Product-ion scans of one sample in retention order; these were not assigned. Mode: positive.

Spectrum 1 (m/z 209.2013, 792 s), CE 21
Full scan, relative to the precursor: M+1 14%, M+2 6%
MZ:
149.023 167.034 209.201
Abund:
4 1 100

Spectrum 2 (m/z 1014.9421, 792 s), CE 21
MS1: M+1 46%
MZ:
218.744 334.168 1014.954
Abund:
11 11 100

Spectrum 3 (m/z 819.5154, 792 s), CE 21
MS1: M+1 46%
MZ:
94.117 94.942 140.815 153.862 156.175 354.003 460.350 497.809
Abund:
45 46 46 44 100 49 62 43

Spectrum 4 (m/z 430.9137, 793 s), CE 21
MZ:
60.081 64.977 105.909 145.040 158.964 294.937 314.800 430.915
Abund:
10 13 4 3 100 3 3 18

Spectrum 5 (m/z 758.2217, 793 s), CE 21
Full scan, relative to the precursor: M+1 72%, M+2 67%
MZ:
149.045 184.073 221.084 228.792 253.039 281.051 299.062 318.291 336.031 341.018 355.070 359.028 415.036 429.088 503.107 758.222
Abund:
10 9 8 3 4 16 31 3 3 9 15 13 14 10 9 100

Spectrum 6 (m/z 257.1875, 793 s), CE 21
MZ:
88.076 113.091 117.059 164.106 195.013 257.188
Abund:
1 1 1 1 2 100

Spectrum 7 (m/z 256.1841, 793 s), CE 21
MZ:
88.076 125.107 194.009 256.184
Abund:
1 1 5 100

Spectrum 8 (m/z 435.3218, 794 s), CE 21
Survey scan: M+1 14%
MZ:
82.075 156.860 214.786 339.049 369.998 435.324
Abund:
20 21 19 23 25 100

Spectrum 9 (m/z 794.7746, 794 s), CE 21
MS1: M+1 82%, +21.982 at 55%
MZ:
88.112 239.019 273.888 289.266 434.164 775.086
Abund:
100 8 6 7 7 7

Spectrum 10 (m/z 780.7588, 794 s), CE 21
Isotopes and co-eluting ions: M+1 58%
MZ:
91.115 102.128 116.143 118.123 218.808 267.266 455.952 460.047
Abund:
36 71 38 100 42 42 37 38

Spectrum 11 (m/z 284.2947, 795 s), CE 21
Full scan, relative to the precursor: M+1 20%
MZ:
284.055 284.295
Abund:
1 100

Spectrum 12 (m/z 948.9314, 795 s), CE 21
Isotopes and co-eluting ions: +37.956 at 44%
MZ:
102.128 187.899 223.180 487.091 507.771 868.740 900.825
Abund:
100 8 9 9 9 10 10

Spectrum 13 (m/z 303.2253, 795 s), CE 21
MZ:
102.128 146.061 248.265
Abund:
100 8 10

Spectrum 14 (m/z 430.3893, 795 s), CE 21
MZ:
60.081 64.977 98.984 133.971 158.964 212.820 255.876 259.949 273.884 311.295 372.297 378.996 419.295 430.389
Abund:
9 12 6 4 100 3 3 4 4 4 3 3 3 5

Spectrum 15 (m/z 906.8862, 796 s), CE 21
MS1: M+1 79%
MZ:
202.090 221.084 355.070 359.026 423.157 429.089 605.550 607.565 633.575 821.352
Abund:
41 28 60 31 25 33 100 60 32 26

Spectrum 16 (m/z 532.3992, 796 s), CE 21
MZ:
142.123 168.033 339.695 518.986
Abund:
100 39 37 37

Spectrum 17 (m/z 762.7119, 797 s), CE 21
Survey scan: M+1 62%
MZ:
102.023 102.128 144.829 184.073 236.239 239.779 297.819 319.001 319.891 342.153 369.351 491.766 497.604 515.504 577.519
Abund:
13 13 13 15 12 13 13 14 15 14 100 15 13 15 32

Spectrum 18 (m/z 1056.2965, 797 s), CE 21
MZ:
221.085 225.042 237.175 239.095 281.051 299.062 355.070 356.072 406.802 429.089 465.962 487.021 1048.274 1056.297
Abund:
22 12 10 14 13 26 53 15 10 15 11 9 12 100

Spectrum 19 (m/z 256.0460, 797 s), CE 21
MZ:
88.076 125.107 194.009 256.046
Abund:
9 10 66 100

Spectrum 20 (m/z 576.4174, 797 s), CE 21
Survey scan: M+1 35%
MZ:
67.035 88.112 102.128 110.959 576.417
Abund:
17 100 85 17 52

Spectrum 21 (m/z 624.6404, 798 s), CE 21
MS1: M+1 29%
MZ:
70.084 88.112 239.095 295.103 303.077 309.354 335.937 537.534 565.569 624.635
Abund:
5 100 9 7 5 5 6 7 11 49

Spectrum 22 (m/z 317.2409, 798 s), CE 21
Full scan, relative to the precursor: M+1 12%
MZ:
55.952 87.975 102.128 210.833
Abund:
14 12 100 13

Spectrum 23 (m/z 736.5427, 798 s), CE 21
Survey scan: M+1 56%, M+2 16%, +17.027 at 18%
MZ:
78.952 135.919 150.969 495.264 513.416 551.328 607.391 663.453 736.542
Abund:
3 3 2 5 3 6 14 17 100

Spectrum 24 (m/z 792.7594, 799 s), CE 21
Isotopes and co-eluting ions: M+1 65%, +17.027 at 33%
MZ:
235.042 243.785 250.793 306.251 670.295 718.909 792.757
Abund:
46 44 43 45 42 46 100

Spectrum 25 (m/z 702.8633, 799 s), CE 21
MZ:
158.964 184.073 214.795 313.333 381.314 400.358 430.913 437.523 444.793
Abund:
74 38 34 39 44 34 100 31 32

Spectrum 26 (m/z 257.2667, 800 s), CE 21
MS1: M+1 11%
MZ:
87.018 102.038 109.136 126.162 136.152 195.012 196.006 257.267
Abund:
1 1 1 1 1 1 1 100

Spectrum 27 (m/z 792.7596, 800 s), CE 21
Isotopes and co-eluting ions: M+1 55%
MZ:
132.138 134.025 145.172 145.180 157.205 220.023 229.123 289.974
Abund:
100 99 87 82 89 84 85 94

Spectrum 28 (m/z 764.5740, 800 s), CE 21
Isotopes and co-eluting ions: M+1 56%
MZ:
102.128 764.574
Abund:
100 38

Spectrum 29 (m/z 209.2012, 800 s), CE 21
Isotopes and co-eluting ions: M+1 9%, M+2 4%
MZ:
149.023 203.086 209.201
Abund:
4 1 100

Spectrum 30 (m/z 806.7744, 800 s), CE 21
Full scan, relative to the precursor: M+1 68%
MZ:
267.794 309.723 414.268 637.365 664.460 707.739
Abund:
56 54 100 65 70 72

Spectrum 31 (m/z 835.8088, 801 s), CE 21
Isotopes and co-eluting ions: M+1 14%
MZ:
102.128 103.131 172.170 202.090 280.980 530.188 593.851 607.023 748.493 835.815
Abund:
100 17 14 11 8 7 7 7 9 8

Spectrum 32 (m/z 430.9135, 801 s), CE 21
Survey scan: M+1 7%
MZ:
53.895 60.081 64.977 158.964 161.094 199.848 242.169 311.294 373.308 393.204 410.014 419.408 430.916
Abund:
3 13 9 100 3 3 3 4 3 3 3 3 17

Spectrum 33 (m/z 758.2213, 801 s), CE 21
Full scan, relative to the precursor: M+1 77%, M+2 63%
MZ:
149.045 180.162 184.073 221.085 239.095 258.879 281.034 281.051 282.941 299.062 341.018 355.070 359.028 388.325 403.294 408.849 415.037 424.348 429.089 503.108 617.857 758.222
Abund:
9 3 7 4 6 3 3 16 3 28 4 12 14 3 3 3 13 4 14 12 3 100

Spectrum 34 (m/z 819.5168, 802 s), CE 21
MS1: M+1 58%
MZ:
102.088 156.175 210.095 214.967 382.331 585.539 719.582
Abund:
42 100 44 47 39 46 44

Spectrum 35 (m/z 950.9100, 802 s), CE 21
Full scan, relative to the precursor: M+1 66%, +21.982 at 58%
MZ:
102.128 163.203 362.257 399.208 665.496 874.768 950.911
Abund:
10 7 7 7 8 8 100

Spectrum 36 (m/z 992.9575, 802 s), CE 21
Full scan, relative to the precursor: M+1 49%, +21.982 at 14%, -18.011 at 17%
MZ:
118.959 166.921 308.052 318.086 390.753 544.271 696.444 992.960
Abund:
9 8 9 8 9 8 9 100

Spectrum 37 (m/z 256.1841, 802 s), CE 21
MZ:
88.076 125.107 194.009 256.184
Abund:
1 1 5 100

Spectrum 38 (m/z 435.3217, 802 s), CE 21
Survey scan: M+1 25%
MZ:
54.836 55.809 66.962 69.798 88.304 97.473 103.640 134.653 141.249 153.814 159.293 201.294 273.488 435.324
Abund:
38 30 42 33 27 32 33 42 29 31 33 30 31 100

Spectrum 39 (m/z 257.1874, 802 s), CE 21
MZ:
137.039 137.833 195.013 253.080 257.188
Abund:
1 1 4 1 100

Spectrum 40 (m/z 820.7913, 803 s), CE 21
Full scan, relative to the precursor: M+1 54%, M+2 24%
MZ:
88.112 167.263 403.060 413.267
Abund:
100 37 32 39

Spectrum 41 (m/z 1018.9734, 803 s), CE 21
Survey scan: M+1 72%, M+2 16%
MZ:
122.745 131.245 136.094 446.845 1018.971
Abund:
5 4 5 5 100

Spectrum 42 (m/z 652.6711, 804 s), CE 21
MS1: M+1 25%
MZ:
80.005 80.043 88.112 107.967 175.979 202.090 652.672
Abund:
6 6 100 9 6 13 40

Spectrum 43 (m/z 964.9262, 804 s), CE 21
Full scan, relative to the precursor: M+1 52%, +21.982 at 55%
MZ:
102.128 148.136 519.042 916.127 961.036 964.925
Abund:
42 22 25 29 28 100

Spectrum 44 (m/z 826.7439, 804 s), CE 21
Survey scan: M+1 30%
MZ:
214.102 261.881 369.351 518.163 826.745
Abund:
8 9 100 9 14

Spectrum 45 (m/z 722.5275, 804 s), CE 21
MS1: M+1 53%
MZ:
89.019 96.907 199.035 234.100 373.844 377.720 462.091 495.267 551.329 597.916 607.391 663.453 722.527
Abund:
2 3 2 2 3 2 3 10 19 2 27 29 100

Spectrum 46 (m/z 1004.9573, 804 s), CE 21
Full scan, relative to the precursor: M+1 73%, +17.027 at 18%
MZ:
322.866 339.091 407.355 428.053 512.063 1004.959
Abund:
7 7 7 7 8 100

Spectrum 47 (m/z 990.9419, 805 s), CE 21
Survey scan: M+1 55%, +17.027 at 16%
MZ:
419.332 459.496 468.501 471.833 553.898 619.970 962.054 990.949
Abund:
6 7 8 6 7 7 7 100

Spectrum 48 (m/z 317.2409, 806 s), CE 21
MZ:
80.073 102.128
Abund:
12 100

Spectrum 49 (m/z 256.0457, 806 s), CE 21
MZ:
88.076 125.107 194.009 256.046
Abund:
8 9 59 100

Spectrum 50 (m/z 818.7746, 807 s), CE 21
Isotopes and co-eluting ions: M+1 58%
MZ:
111.135 125.139 156.138 156.175 252.888 366.095 416.005 423.231 633.489 818.778
Abund:
16 18 23 48 15 14 14 17 18 100

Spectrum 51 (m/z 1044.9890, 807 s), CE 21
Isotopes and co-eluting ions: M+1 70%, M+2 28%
MZ:
161.857 227.814 360.261 370.929 417.778 665.302 1044.989
Abund:
3 3 3 3 3 3 100

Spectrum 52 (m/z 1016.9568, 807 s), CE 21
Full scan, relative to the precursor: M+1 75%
MZ:
151.872 221.135 289.914 737.261 1016.961
Abund:
4 4 4 5 100

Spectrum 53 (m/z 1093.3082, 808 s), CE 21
MZ:
225.043 285.007 290.702 303.379 355.070 357.068 382.363 420.358 429.090 431.089 896.397 999.246 1093.299
Abund:
21 17 19 17 37 20 18 17 30 22 20 19 100

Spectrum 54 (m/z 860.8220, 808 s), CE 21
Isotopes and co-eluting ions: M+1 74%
MZ:
102.128 642.900 707.943 787.726 860.821
Abund:
100 3 2 2 7

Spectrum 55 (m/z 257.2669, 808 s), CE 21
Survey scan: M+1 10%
MZ:
98.014 127.978 132.160 136.972 195.012 196.006 257.267
Abund:
1 1 1 1 3 1 100

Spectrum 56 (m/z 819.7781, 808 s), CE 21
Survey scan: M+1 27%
MZ:
87.923 156.175 189.992 584.917 769.754 819.779
Abund:
22 31 22 23 26 100

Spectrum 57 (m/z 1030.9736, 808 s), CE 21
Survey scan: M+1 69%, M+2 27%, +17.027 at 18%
MZ:
217.210 351.213 463.198 1030.974
Abund:
4 5 5 100

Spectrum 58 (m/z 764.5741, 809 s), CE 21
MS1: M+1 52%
MZ:
102.128 764.574
Abund:
100 35

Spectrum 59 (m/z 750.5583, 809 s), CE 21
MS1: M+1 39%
MZ:
88.112 750.558
Abund:
100 54

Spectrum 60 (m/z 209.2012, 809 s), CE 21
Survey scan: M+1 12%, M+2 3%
MZ:
149.023 167.034 209.201
Abund:
4 1 100

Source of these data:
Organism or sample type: Homo sapiens; human cytomegalovirus
Acquired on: Thermo Orbitrap Exploris 240
Time: 72 hours post infection
Method: positive mode, reversed phase C18
Treatment: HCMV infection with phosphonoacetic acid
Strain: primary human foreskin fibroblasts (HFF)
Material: cultured primary fibroblast cells
Dose: 100 ug/mL
Dataset: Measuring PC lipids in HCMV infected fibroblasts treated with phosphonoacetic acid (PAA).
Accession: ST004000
